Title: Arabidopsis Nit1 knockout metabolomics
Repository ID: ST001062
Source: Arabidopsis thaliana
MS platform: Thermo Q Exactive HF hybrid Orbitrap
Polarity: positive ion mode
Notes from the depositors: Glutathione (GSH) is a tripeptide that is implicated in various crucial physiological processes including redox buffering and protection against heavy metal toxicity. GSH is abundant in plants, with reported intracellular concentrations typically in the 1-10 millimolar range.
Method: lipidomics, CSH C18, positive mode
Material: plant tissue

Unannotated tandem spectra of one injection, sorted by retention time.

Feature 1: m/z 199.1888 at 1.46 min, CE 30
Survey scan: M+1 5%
74.097 1
115.076 1
199.189 100

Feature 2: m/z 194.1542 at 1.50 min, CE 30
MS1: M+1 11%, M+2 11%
98.060 1
104.071 2
129.073 1
135.044 4
194.154 100

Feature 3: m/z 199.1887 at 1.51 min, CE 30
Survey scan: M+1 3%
74.097 1
199.189 100

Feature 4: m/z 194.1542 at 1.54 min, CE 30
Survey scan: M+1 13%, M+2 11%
98.060 2
104.071 2
135.044 3
194.154 100

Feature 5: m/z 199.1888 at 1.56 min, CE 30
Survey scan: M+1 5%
74.096 1
83.086 1
111.117 3
199.189 100

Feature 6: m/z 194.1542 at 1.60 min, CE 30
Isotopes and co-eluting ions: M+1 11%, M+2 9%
98.060 1
104.070 2
129.073 1
135.044 5
194.154 100

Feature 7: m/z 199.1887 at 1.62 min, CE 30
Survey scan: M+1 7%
74.096 1
100.076 1
111.117 1
199.189 100

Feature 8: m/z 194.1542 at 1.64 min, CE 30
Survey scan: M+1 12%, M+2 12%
98.060 1
104.071 2
129.073 1
135.044 3
194.154 100

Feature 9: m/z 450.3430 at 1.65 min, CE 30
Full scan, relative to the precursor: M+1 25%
74.644 59
77.404 66
108.239 69
147.403 64
211.490 66
216.708 100
216.727 97
252.702 78
417.471 68

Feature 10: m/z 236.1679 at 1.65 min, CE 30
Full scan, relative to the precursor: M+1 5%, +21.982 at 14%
95.049 3
104.071 100
133.104 12
135.084 5
141.001 12
171.120 17
219.048 44
219.091 4
221.183 2
236.168 47

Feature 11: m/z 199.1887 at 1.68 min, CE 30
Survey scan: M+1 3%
74.097 2
199.189 100

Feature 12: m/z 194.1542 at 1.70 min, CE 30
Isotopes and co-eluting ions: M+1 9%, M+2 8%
98.060 2
104.071 2
129.073 1
135.044 4
194.154 100
